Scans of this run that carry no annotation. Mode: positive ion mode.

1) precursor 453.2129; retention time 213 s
mz & Rel. Int. \\
129.1022 & 85 \\
149.1104 & 78 \\
191.1227 & 74 \\
221.8867 & 71 \\
279.1297 & 71 \\
318.0188 & 71 \\
335.2038 & 73 \\
349.0834 & 73 \\
368.2283 & 70 \\
383.1773 & 100 \\

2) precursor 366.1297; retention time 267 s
mz & Rel. Int. \\
86.0956 & 25 \\
106.0634 & 47 \\
114.0363 & 46 \\
120.0794 & 37 \\
160.0419 & 100 \\
191.0809 & 23 \\
213.0615 & 20 \\
223.1019 & 19 \\
259.0693 & 41 \\
333.0879 & 32 \\

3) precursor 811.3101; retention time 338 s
mz & Rel. Int. \\
86.0956 & 5 \\
151.0174 & 5 \\
184.0703 & 7 \\
391.0234 & 5 \\
409.1733 & 6 \\
425.1367 & 100 \\
426.1377 & 29 \\
427.1373 & 17 \\
428.4835 & 5 \\
576.8748 & 5 \\

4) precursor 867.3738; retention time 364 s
mz & Rel. Int. \\
150.9736 & 6 \\
164.9308 & 7 \\
247.7952 & 7 \\
378.8134 & 7 \\
438.1851 & 9 \\
453.1683 & 100 \\
454.1696 & 33 \\
454.2186 & 7 \\
455.1726 & 21 \\
456.1787 & 10 \\

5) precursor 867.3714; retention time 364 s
mz & Rel. Int. \\
135.0014 & 4 \\
168.0342 & 3 \\
268.1677 & 3 \\
333.8994 & 4 \\
391.2400 & 4 \\
437.1930 & 3 \\
453.1677 & 100 \\
454.1696 & 34 \\
455.1672 & 15 \\
456.1747 & 7 \\

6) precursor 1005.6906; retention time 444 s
mz & Rel. Int. \\
86.0939 & 8 \\
121.0872 & 7 \\
134.0653 & 8 \\
184.0736 & 15 \\
524.3724 & 100 \\
524.5001 & 8 \\
525.3721 & 43 \\
526.2872 & 15 \\
526.3785 & 16 \\
546.3517 & 19 \\

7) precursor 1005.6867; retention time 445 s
mz & Rel. Int. \\
104.1057 & 24 \\
184.0708 & 11 \\
449.3597 & 11 \\
482.3176 & 11 \\
506.3583 & 12 \\
524.3721 & 100 \\
525.3738 & 36 \\
527.2901 & 15 \\
546.3483 & 12 \\
547.3673 & 11 \\

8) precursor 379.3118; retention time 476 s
mz & Rel. Int. \\
81.9578 & 7 \\
151.0763 & 7 \\
182.0841 & 41 \\
183.0855 & 15 \\
195.0922 & 12 \\
252.2079 & 8 \\
255.1303 & 7 \\
285.1709 & 7 \\
337.2169 & 8 \\
379.3109 & 100 \\

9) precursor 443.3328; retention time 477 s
mz & Rel. Int. \\
124.9993 & 12 \\
143.0492 & 12 \\
184.0705 & 14 \\
202.8508 & 11 \\
212.1160 & 12 \\
213.0724 & 13 \\
235.1191 & 11 \\
308.2617 & 9 \\
399.1626 & 12 \\
443.3322 & 100 \\

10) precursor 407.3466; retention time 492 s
mz & Rel. Int. \\
117.9966 & 12 \\
125.0321 & 15 \\
127.1617 & 15 \\
134.9976 & 13 \\
151.0957 & 15 \\
184.0731 & 100 \\
185.0798 & 19 \\
265.2764 & 28 \\
302.2053 & 13 \\
405.3229 & 21 \\

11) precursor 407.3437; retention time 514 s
mz & Rel. Int. \\
135.0013 & 7 \\
184.0727 & 24 \\
195.1189 & 8 \\
250.1945 & 5 \\
264.2648 & 20 \\
265.2739 & 7 \\
283.0630 & 5 \\
398.3214 & 5 \\
405.2904 & 6 \\
407.3438 & 100 \\

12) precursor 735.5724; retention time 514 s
mz & Rel. Int. \\
97.0962 & 7 \\
140.0684 & 10 \\
183.8749 & 7 \\
184.0733 & 100 \\
185.0780 & 12 \\
194.0556 & 6 \\
379.2817 & 23 \\
380.2795 & 7 \\
597.5001 & 7 \\
732.5590 & 6 \\

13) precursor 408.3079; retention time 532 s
mz & Rel. Int. \\
81.0568 & 14 \\
95.0317 & 19 \\
152.0674 & 14 \\
184.0734 & 100 \\
185.0738 & 23 \\
209.0585 & 18 \\
248.1551 & 15 \\
250.1768 & 16 \\
264.2656 & 51 \\
406.3505 & 21 \\

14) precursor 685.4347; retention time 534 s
mz & Rel. Int. \\
121.1002 & 16 \\
184.0738 & 100 \\
185.0770 & 13 \\
191.1532 & 13 \\
263.1326 & 13 \\
287.2790 & 14 \\
344.2650 & 12 \\
497.3759 & 14 \\
548.4741 & 14 \\
685.4409 & 80 \\

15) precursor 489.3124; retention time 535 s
mz & Rel. Int. \\
85.0658 & 5 \\
95.0858 & 6 \\
97.8662 & 5 \\
115.0482 & 5 \\
120.0777 & 5 \\
184.1255 & 7 \\
201.0504 & 7 \\
253.0512 & 5 \\
308.1047 & 6 \\
489.3121 & 100 \\

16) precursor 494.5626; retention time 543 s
mz & Rel. Int. \\
122.0558 & 12 \\
169.0482 & 11 \\
184.0727 & 22 \\
213.0666 & 14 \\
213.0869 & 16 \\
362.1925 & 14 \\
390.2845 & 11 \\
432.3411 & 12 \\
492.5430 & 14 \\
494.5652 & 100 \\

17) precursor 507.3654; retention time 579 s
mz & Rel. Int. \\
111.1208 & 30 \\
195.0985 & 45 \\
215.1496 & 31 \\
231.2110 & 33 \\
282.2712 & 32 \\
370.3496 & 30 \\
418.3768 & 34 \\
492.5474 & 40 \\
505.3906 & 40 \\
507.3645 & 100 \\

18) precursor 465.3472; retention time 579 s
mz & Rel. Int. \\
168.0729 & 13 \\
205.1224 & 13 \\
326.3049 & 24 \\
354.3323 & 17 \\
368.3543 & 14 \\
377.2964 & 100 \\
378.2965 & 26 \\
379.3028 & 12 \\
405.2885 & 58 \\
423.2939 & 47 \\

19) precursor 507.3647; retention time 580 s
mz & Rel. Int. \\
123.1146 & 33 \\
148.0567 & 34 \\
193.9864 & 30 \\
254.2791 & 29 \\
256.2617 & 68 \\
286.3064 & 41 \\
307.3030 & 30 \\
463.3515 & 74 \\
505.3943 & 53 \\
507.3634 & 100 \\

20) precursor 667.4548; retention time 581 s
mz & Rel. Int. \\
89.0535 & 15 \\
276.2056 & 16 \\
342.2986 & 25 \\
349.3332 & 15 \\
495.2804 & 21 \\
552.3210 & 16 \\
663.5703 & 18 \\
664.4792 & 38 \\
665.5002 & 29 \\
667.4514 & 100 \\

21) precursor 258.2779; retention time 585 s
mz & Rel. Int. \\
130.0675 & 14 \\
142.0761 & 14 \\
147.0661 & 47 \\
174.0523 & 12 \\
175.0625 & 100 \\
176.0676 & 12 \\
184.0851 & 13 \\
186.0532 & 13 \\
188.0692 & 24 \\
189.0741 & 20 \\

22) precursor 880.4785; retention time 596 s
mz & Rel. Int. \\
104.1064 & 25 \\
184.0740 & 39 \\
243.2387 & 17 \\
265.2562 & 17 \\
305.9793 & 100 \\
306.9853 & 22 \\
576.5003 & 22 \\
603.5245 & 38 \\
827.6240 & 18 \\
880.4778 & 49 \\

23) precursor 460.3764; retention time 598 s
mz & Rel. Int. \\
121.0545 & 13 \\
127.0721 & 10 \\
139.1159 & 13 \\
154.0898 & 12 \\
191.1728 & 11 \\
286.2629 & 11 \\
298.1451 & 11 \\
418.3285 & 50 \\
419.3313 & 14 \\
460.3779 & 100 \\

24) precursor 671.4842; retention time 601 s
mz & Rel. Int. \\
135.1422 & 11 \\
176.1567 & 12 \\
261.1148 & 11 \\
283.2617 & 12 \\
309.1840 & 11 \\
335.2231 & 11 \\
389.1939 & 13 \\
667.5854 & 13 \\
669.4689 & 41 \\
671.4858 & 100 \\

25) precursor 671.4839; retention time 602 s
mz & Rel. Int. \\
129.1035 & 24 \\
170.1538 & 13 \\
184.0717 & 13 \\
213.1133 & 14 \\
287.2051 & 13 \\
297.7845 & 14 \\
316.2885 & 17 \\
615.5013 & 18 \\
669.4632 & 29 \\
671.4863 & 100 \\

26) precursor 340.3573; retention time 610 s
mz & Rel. Int. \\
88.0722 & 11 \\
135.1169 & 11 \\
142.1615 & 11 \\
175.1162 & 11 \\
186.1001 & 11 \\
228.1340 & 11 \\
280.0412 & 11 \\
284.2918 & 11 \\
285.2982 & 11 \\
340.3562 & 100 \\

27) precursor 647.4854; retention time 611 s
mz & Rel. Int. \\
125.0876 & 13 \\
184.0740 & 13 \\
264.2671 & 28 \\
292.2993 & 15 \\
333.1982 & 15 \\
335.2263 & 15 \\
644.5303 & 11 \\
644.6097 & 15 \\
645.4645 & 31 \\
647.4830 & 100 \\

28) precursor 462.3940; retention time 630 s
mz & Rel. Int. \\
169.0383 & 78 \\
195.0097 & 81 \\
253.1183 & 100 \\
255.2226 & 78 \\
275.1433 & 68 \\
374.3161 & 89 \\
417.2395 & 64 \\
418.4219 & 67 \\
419.2112 & 67 \\
420.3510 & 90 \\

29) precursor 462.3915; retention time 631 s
mz & Rel. Int. \\
90.9811 & 14 \\
167.0952 & 14 \\
168.0345 & 15 \\
219.1247 & 13 \\
239.1512 & 15 \\
255.1241 & 14 \\
419.3210 & 12 \\
420.3456 & 37 \\
421.3430 & 38 \\
462.3952 & 100 \\

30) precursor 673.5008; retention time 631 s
mz & Rel. Int. \\
285.1443 & 14 \\
335.2171 & 18 \\
377.2099 & 14 \\
481.4104 & 14 \\
487.1234 & 15 \\
545.3822 & 18 \\
562.3118 & 14 \\
586.5295 & 14 \\
631.4188 & 14 \\
673.5033 & 100 \\

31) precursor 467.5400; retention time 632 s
mz & Rel. Int. \\
133.9733 & 6 \\
159.1214 & 6 \\
164.0894 & 7 \\
176.0698 & 12 \\
270.3100 & 14 \\
280.3047 & 9 \\
322.3561 & 20 \\
323.3540 & 12 \\
326.3032 & 9 \\
467.5386 & 100 \\

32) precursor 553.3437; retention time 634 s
mz & Rel. Int. \\
167.1389 & 15 \\
283.3192 & 15 \\
416.3589 & 15 \\
441.2161 & 23 \\
467.7869 & 14 \\
497.2762 & 100 \\
498.2843 & 56 \\
499.2706 & 17 \\
550.6270 & 63 \\
551.6271 & 32 \\

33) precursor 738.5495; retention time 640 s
mz & Rel. Int. \\
120.9626 & 7 \\
164.0098 & 6 \\
184.0731 & 7 \\
313.2748 & 8 \\
575.5075 & 6 \\
599.4963 & 13 \\
601.5176 & 8 \\
735.4705 & 6 \\
736.4995 & 5 \\
738.5459 & 100 \\

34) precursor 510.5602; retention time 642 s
mz & Rel. Int. \\
162.0460 & 13 \\
184.8889 & 12 \\
254.2859 & 19 \\
256.2587 & 22 \\
258.2792 & 13 \\
282.3177 & 12 \\
286.3066 & 25 \\
508.5469 & 98 \\
508.5760 & 100 \\
510.5607 & 67 \\

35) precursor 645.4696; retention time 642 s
mz & Rel. Int. \\
103.0744 & 11 \\
294.2143 & 10 \\
305.2854 & 13 \\
333.2003 & 13 \\
361.3539 & 10 \\
388.3517 & 11 \\
389.2241 & 13 \\
632.9425 & 12 \\
643.5983 & 12 \\
645.4704 & 100 \\

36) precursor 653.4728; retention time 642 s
mz & Rel. Int. \\
147.1174 & 14 \\
205.1395 & 14 \\
252.2629 & 19 \\
264.2698 & 24 \\
265.2655 & 14 \\
273.1583 & 14 \\
602.6183 & 13 \\
632.6351 & 14 \\
650.4607 & 13 \\
653.4741 & 100 \\

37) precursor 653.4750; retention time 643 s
mz & Rel. Int. \\
109.0994 & 21 \\
264.2693 & 36 \\
265.2672 & 36 \\
282.2775 & 40 \\
284.2648 & 22 \\
332.9372 & 20 \\
632.6394 & 20 \\
650.5169 & 29 \\
650.5836 & 20 \\
653.4775 & 100 \\

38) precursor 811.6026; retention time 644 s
mz & Rel. Int. \\
95.0839 & 11 \\
146.9850 & 11 \\
184.0727 & 100 \\
186.0732 & 11 \\
606.5326 & 9 \\
625.5251 & 8 \\
627.5396 & 8 \\
751.5128 & 19 \\
808.5778 & 15 \\
809.6185 & 8 \\

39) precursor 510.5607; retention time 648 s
mz & Rel. Int. \\
195.8155 & 13 \\
228.2274 & 12 \\
254.2851 & 16 \\
288.7944 & 13 \\
289.7918 & 13 \\
290.2895 & 12 \\
492.5568 & 16 \\
508.4680 & 17 \\
508.5766 & 100 \\
510.5583 & 70 \\

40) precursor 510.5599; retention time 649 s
mz & Rel. Int. \\
255.2858 & 16 \\
280.9035 & 12 \\
283.1702 & 12 \\
309.3240 & 12 \\
410.3947 & 11 \\
415.8717 & 12 \\
508.3197 & 12 \\
508.5457 & 77 \\
508.5833 & 100 \\
510.5585 & 83 \\

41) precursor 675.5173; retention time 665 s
mz & Rel. Int. \\
103.0644 & 12 \\
109.1017 & 12 \\
124.0849 & 12 \\
139.0784 & 13 \\
177.1081 & 11 \\
282.2780 & 15 \\
363.2420 & 12 \\
615.4928 & 12 \\
673.5037 & 19 \\
675.5172 & 100 \\

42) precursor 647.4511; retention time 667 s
mz & Rel. Int. \\
213.0787 & 15 \\
264.2698 & 28 \\
339.2909 & 16 \\
348.9408 & 12 \\
535.3216 & 16 \\
536.3255 & 22 \\
557.5482 & 16 \\
588.5254 & 14 \\
645.5120 & 13 \\
647.4558 & 100 \\

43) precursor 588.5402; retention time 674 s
mz & Rel. Int. \\
110.0693 & 12 \\
147.1463 & 15 \\
200.0803 & 12 \\
250.1192 & 11 \\
261.0637 & 14 \\
315.1089 & 11 \\
316.0377 & 12 \\
351.3722 & 12 \\
390.3834 & 14 \\
588.5394 & 100 \\

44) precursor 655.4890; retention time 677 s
mz & Rel. Int. \\
94.0710 & 8 \\
157.0793 & 8 \\
187.1456 & 8 \\
225.0759 & 8 \\
265.2654 & 8 \\
339.2852 & 10 \\
341.2990 & 10 \\
375.2399 & 10 \\
588.5314 & 23 \\
655.4927 & 100 \\

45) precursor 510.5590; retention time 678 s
mz & Rel. Int. \\
89.0571 & 14 \\
94.0766 & 15 \\
203.1453 & 13 \\
258.2768 & 29 \\
282.3115 & 25 \\
416.2280 & 13 \\
493.5526 & 14 \\
508.5804 & 100 \\
508.6732 & 15 \\
510.5610 & 73 \\

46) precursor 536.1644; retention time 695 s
mz & Rel. Int. \\
150.0419 & 28 \\
167.0543 & 27 \\
176.0651 & 29 \\
281.0521 & 57 \\
282.2756 & 59 \\
283.2811 & 41 \\
284.3022 & 26 \\
299.0587 & 100 \\
415.0370 & 29 \\
503.1192 & 36 \\

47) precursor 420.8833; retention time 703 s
mz & Rel. Int. \\
80.9460 & 48 \\
121.0086 & 60 \\
133.0775 & 54 \\
162.0436 & 51 \\
176.0662 & 54 \\
216.9326 & 100 \\
350.9926 & 57 \\
390.3602 & 69 \\
403.3126 & 53 \\
419.1655 & 48 \\

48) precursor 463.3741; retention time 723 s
mz & Rel. Int. \\
82.9867 & 72 \\
85.0987 & 67 \\
104.0332 & 49 \\
163.0115 & 50 \\
176.0619 & 45 \\
189.1223 & 50 \\
212.2465 & 56 \\
244.0698 & 51 \\
270.3172 & 100 \\
338.1737 & 47 \\

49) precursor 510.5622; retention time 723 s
mz & Rel. Int. \\
132.0766 & 14 \\
184.9012 & 14 \\
222.9195 & 13 \\
238.2455 & 13 \\
256.2579 & 16 \\
380.3944 & 16 \\
469.3775 & 21 \\
493.5555 & 24 \\
508.5858 & 93 \\
510.5616 & 100 \\

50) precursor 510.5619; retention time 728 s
mz & Rel. Int. \\
134.0724 & 11 \\
136.9557 & 12 \\
200.8546 & 12 \\
202.1244 & 12 \\
282.3166 & 18 \\
287.3202 & 12 \\
469.3747 & 17 \\
492.5480 & 27 \\
508.5802 & 100 \\
510.5667 & 93 \\

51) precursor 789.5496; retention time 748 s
mz & Rel. Int. \\
120.9716 & 13 \\
170.1154 & 13 \\
177.1057 & 13 \\
184.0736 & 100 \\
508.4105 & 17 \\
589.5595 & 13 \\
650.5154 & 18 \\
787.5074 & 19 \\
787.6038 & 25 \\
789.5526 & 31 \\

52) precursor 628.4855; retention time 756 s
mz & Rel. Int. \\
89.0569 & 11 \\
328.0329 & 10 \\
486.4285 & 10 \\
523.1884 & 11 \\
550.3211 & 10 \\
560.4966 & 100 \\
560.5705 & 10 \\
561.4473 & 10 \\
561.5021 & 42 \\
562.5143 & 13 \\

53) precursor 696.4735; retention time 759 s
mz & Rel. Int. \\
90.9770 & 10 \\
127.0718 & 11 \\
161.1334 & 11 \\
560.4991 & 100 \\
561.5015 & 47 \\
562.5133 & 20 \\
575.5333 & 11 \\
632.5530 & 11 \\
639.4871 & 13 \\
694.6238 & 13 \\

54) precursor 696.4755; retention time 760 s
mz & Rel. Int. \\
161.1287 & 8 \\
233.0240 & 8 \\
325.2029 & 10 \\
552.5165 & 8 \\
560.5026 & 100 \\
561.5026 & 34 \\
562.4991 & 13 \\
639.4916 & 8 \\
693.7122 & 8 \\
694.6227 & 19 \\

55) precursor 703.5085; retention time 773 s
mz & Rel. Int. \\
156.1808 & 17 \\
162.0557 & 20 \\
184.0724 & 100 \\
185.0771 & 27 \\
226.9516 & 17 \\
335.2159 & 22 \\
500.8883 & 17 \\
591.3845 & 24 \\
639.5093 & 22 \\
703.5078 & 54 \\

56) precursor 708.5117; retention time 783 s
mz & Rel. Int. \\
495.2678 & 35 \\
496.2680 & 11 \\
551.3292 & 51 \\
552.3315 & 25 \\
553.3316 & 8 \\
607.3923 & 100 \\
608.3893 & 42 \\
609.4034 & 8 \\
663.4518 & 56 \\
664.4595 & 35 \\

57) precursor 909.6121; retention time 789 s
mz & Rel. Int. \\
124.0862 & 26 \\
125.0896 & 12 \\
245.1109 & 7 \\
247.1671 & 100 \\
248.1697 & 8 \\
249.1545 & 7 \\
283.0176 & 19 \\
468.8318 & 6 \\
740.5195 & 7 \\
839.6768 & 8 \\

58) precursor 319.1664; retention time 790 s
mz & Rel. Int. \\
107.0598 & 12 \\
124.0871 & 11 \\
176.0751 & 11 \\
212.1045 & 15 \\
213.1105 & 15 \\
236.0984 & 15 \\
237.1100 & 41 \\
238.1084 & 21 \\
278.1404 & 19 \\
319.1664 & 100 \\

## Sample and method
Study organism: Homo sapiens
Acquired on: maXis
Preparation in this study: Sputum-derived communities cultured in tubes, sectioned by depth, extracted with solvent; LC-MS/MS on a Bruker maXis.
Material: sputum culture section
Study: 3D WinCF Tubes
Repository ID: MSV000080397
